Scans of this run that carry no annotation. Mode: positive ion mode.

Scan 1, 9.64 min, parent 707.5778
DOMINANT (> 25 %): [707.5773]
INTERMEDIATE (5–25 %): [116.1516, 283.2454, 283.2637, 365.1287, 366.1249, 505.3217]
MINOR (≤ 5 %): [115.0783, 117.0889, 135.1105, 179.0812, 181.1667, 189.1116, 195.1064, 195.1282, 227.1992, 233.1936, 259.2322, 265.1502, 285.1432, 299.1871, 309.2792, 310.2476, 311.2772, 328.2652, 363.2308, 392.1448, 395.3528, 400.1310, 436.3412, 465.3308, 518.4006, 686.6050, 703.5854, 705.5308, 705.6124]

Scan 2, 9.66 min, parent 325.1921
DOMINANT (> 25 %): [197.1191, 267.1794, 273.0688, 280.9033, 323.3006]
INTERMEDIATE (5–25 %): [269.0014]

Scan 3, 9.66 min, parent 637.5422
DOMINANT (> 25 %): [637.5376]
INTERMEDIATE (5–25 %): [279.2325, 309.2686, 323.2938, 325.1987, 339.2683, 353.2601, 617.5050, 618.5255, 635.4849]
MINOR (≤ 5 %): [83.0854, 123.1215, 167.0727, 169.1622, 175.1490, 181.1133, 183.1332, 251.1249, 251.2429, 253.2002, 262.2388, 264.2648, 279.2043, 280.2455, 283.2643, 325.3127, 337.0931, 337.1204, 354.2817, 356.2626, 407.3235, 617.4184, 619.5415, 619.6069, 622.4006, 634.3239]

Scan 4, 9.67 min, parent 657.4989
DOMINANT (> 25 %): [283.2581, 657.4950]
INTERMEDIATE (5–25 %): [99.0826, 155.1424, 161.1330, 193.0887, 213.1543, 228.9986, 251.1588, 271.2083, 273.1555, 284.0563, 284.2038, 284.2722, 309.2746, 310.2848, 319.2111, 323.2863, 341.1677, 375.2305, 387.2879, 399.1966, 399.2476, 413.2631, 477.3593, 642.4781, 655.4980]
MINOR (≤ 5 %): [133.0854, 193.1545, 317.1850, 415.3352, 577.4789, 617.3539, 637.4567, 643.5234, 654.7638]

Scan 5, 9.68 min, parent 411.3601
DOMINANT (> 25 %): [411.3563]
INTERMEDIATE (5–25 %): [95.0908, 191.1820, 217.1302, 245.2047, 275.2630, 301.2721, 383.3716]
MINOR (≤ 5 %): [171.1200, 243.1924, 244.1426, 315.3093]

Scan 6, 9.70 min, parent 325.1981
DOMINANT (> 25 %): [325.2029]
INTERMEDIATE (5–25 %): [156.0932, 184.2274, 207.1456, 215.1278, 243.1363, 302.0230]

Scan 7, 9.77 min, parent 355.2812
DOMINANT (> 25 %): [153.1586, 169.1104, 312.1193, 338.2431]

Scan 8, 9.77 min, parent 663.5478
DOMINANT (> 25 %): [663.5524]
INTERMEDIATE (5–25 %): [91.0505, 139.1131, 181.1038, 247.2369, 264.2689, 283.2578, 284.2706, 365.1334, 367.2819, 379.2531, 440.3346, 475.3914, 643.5029, 646.6234, 661.5016, 661.5693, 661.9046]
MINOR (≤ 5 %): [197.8484, 229.1560, 263.1300, 283.2065, 305.2305, 319.2357, 321.2284, 371.1461, 495.2733, 563.3584, 565.6397, 633.4816, 646.5367, 655.7582, 655.8166, 660.5232]

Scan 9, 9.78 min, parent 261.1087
DOMINANT (> 25 %): [205.9841, 238.8791, 259.2674]

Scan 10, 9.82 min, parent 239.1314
DOMINANT (> 25 %): [105.0257, 163.0547, 163.0780, 177.1179]
INTERMEDIATE (5–25 %): [163.8585, 164.0921]

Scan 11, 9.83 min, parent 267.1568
DOMINANT (> 25 %): [149.0631, 213.1388]

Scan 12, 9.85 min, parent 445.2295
DOMINANT (> 25 %): [113.1398, 179.0615, 259.0111, 277.0533, 315.0877, 335.2132, 337.1116, 343.1614, 389.1398, 427.2854, 443.3129, 443.3390]
INTERMEDIATE (5–25 %): [259.0376, 280.0654, 281.3475, 333.0255, 333.8194, 422.0093, 429.3475]

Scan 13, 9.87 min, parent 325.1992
DOMINANT (> 25 %): [122.1139, 193.1309, 261.8997, 283.2427, 295.1550, 322.3299]

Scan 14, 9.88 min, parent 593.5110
DOMINANT (> 25 %): [593.5091]
INTERMEDIATE (5–25 %): [145.0879, 157.1073, 183.0408, 256.2328, 279.2070, 295.2593, 296.2648, 323.2983, 382.3447, 408.3528, 428.4161, 591.4647]
MINOR (≤ 5 %): [236.9441, 242.9702, 251.1627, 251.9269, 263.2086, 279.1188, 296.2404, 298.0789, 299.0314, 309.2738, 311.2454, 335.2632, 337.2844, 387.4455, 412.3129, 590.2976, 590.4618, 590.5050, 590.7410, 591.3495]

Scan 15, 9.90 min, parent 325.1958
DOMINANT (> 25 %): [325.1951]
INTERMEDIATE (5–25 %): [95.0837]
MINOR (≤ 5 %): [109.0664, 215.8869, 251.9051, 269.1015, 297.1324, 323.1961]

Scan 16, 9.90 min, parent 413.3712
DOMINANT (> 25 %): [97.0624, 177.1202, 411.3611, 413.3774]
INTERMEDIATE (5–25 %): [98.0613, 216.1261, 217.1349, 244.1800, 245.0614, 259.1955, 352.8563, 411.1617, 411.2544]
MINOR (≤ 5 %): [104.0650]

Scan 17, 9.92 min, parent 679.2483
DOMINANT (> 25 %): [337.1050, 365.1353, 366.1346]
INTERMEDIATE (5–25 %): [367.1431]
MINOR (≤ 5 %): [337.0325, 338.0988, 338.1190, 339.1096, 365.2923]

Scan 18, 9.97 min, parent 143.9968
DOMINANT (> 25 %): [84.9629, 105.0338, 115.9649, 121.9666, 132.9464, 132.9672]
INTERMEDIATE (5–25 %): [92.9514, 97.9583, 99.9716, 100.9652, 102.9666, 108.9580, 114.9286, 114.9680, 116.9242, 117.9413, 117.9820, 120.9591, 122.0234, 123.9610, 126.9640, 132.9861, 133.9761, 134.9665, 135.9797, 139.9922]

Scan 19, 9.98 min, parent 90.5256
DOMINANT (> 25 %): [78.0029, 81.9305, 87.0015, 87.9251, 88.0094]

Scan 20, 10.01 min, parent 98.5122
DOMINANT (> 25 %): [87.0056, 97.0044]

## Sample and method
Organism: Homo sapiens
Instrument: maXis
Extract: 80% methanol
Treatment: decomposition of donor body outdoors
Material: skin swab
Clinical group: deceased
Method: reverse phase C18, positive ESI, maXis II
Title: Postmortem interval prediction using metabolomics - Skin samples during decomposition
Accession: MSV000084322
